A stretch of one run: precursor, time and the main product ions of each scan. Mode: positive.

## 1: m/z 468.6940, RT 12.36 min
minor: 312.299, 328.167
intermediate: 311.254, 369.303
dominant: 368.325

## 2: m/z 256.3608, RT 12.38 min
intermediate: 109.140, 116.069, 130.115, 157.026, 199.082, 233.742, 238.178
dominant: 102.056, 219.163, 237.151

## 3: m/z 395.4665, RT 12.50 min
intermediate: 269.092, 293.058, 307.106, 312.049, 321.203, 325.264, 349.045, 354.094
dominant: 311.128, 377.203

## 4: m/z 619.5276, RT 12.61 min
minor: 485.131, 486.148
intermediate: 603.177
dominant: 601.180, 602.220

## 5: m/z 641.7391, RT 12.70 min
intermediate: 309.719, 622.054, 630.086
dominant: 196.072, 501.197, 527.282, 607.262, 622.597, 623.399, 623.631

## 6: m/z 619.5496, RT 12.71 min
minor: 337.115, 339.265, 485.267, 542.307, 583.279, 600.253
intermediate: 601.440, 603.178
dominant: 601.209, 602.180

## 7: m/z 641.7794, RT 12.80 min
intermediate: 214.083, 359.207, 451.021, 491.160, 501.341, 623.203, 624.474
dominant: 196.052, 622.605, 623.468

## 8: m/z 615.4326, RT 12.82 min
intermediate: 223.046, 415.166, 473.310, 598.354
dominant: 333.202, 334.066, 335.137, 596.337, 597.436, 613.288

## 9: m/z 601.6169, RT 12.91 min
intermediate: 570.121
dominant: 245.162, 263.141, 265.216, 319.195, 339.241, 509.353, 527.382, 545.376, 583.361

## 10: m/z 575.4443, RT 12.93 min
intermediate: 245.200, 263.142, 306.967, 319.205, 335.110, 496.247, 501.524, 556.372
dominant: 313.236, 531.095

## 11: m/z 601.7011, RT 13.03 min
intermediate: 419.440, 509.507, 528.267, 545.573, 585.393
dominant: 265.180, 339.181, 527.420, 545.391, 546.457

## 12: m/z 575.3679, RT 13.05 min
intermediate: 279.075, 301.185, 319.114, 319.324
dominant: 235.117, 313.214, 538.508, 555.213, 556.458, 557.418

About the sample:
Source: Fungi
Mass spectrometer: amaZon X
Preparation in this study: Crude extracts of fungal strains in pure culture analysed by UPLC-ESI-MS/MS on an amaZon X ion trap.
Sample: material: crude extract of pure fungal culture; method: UPLC-ESI-MS/MS, amaZon X; setting: root endosphere isolate
Project: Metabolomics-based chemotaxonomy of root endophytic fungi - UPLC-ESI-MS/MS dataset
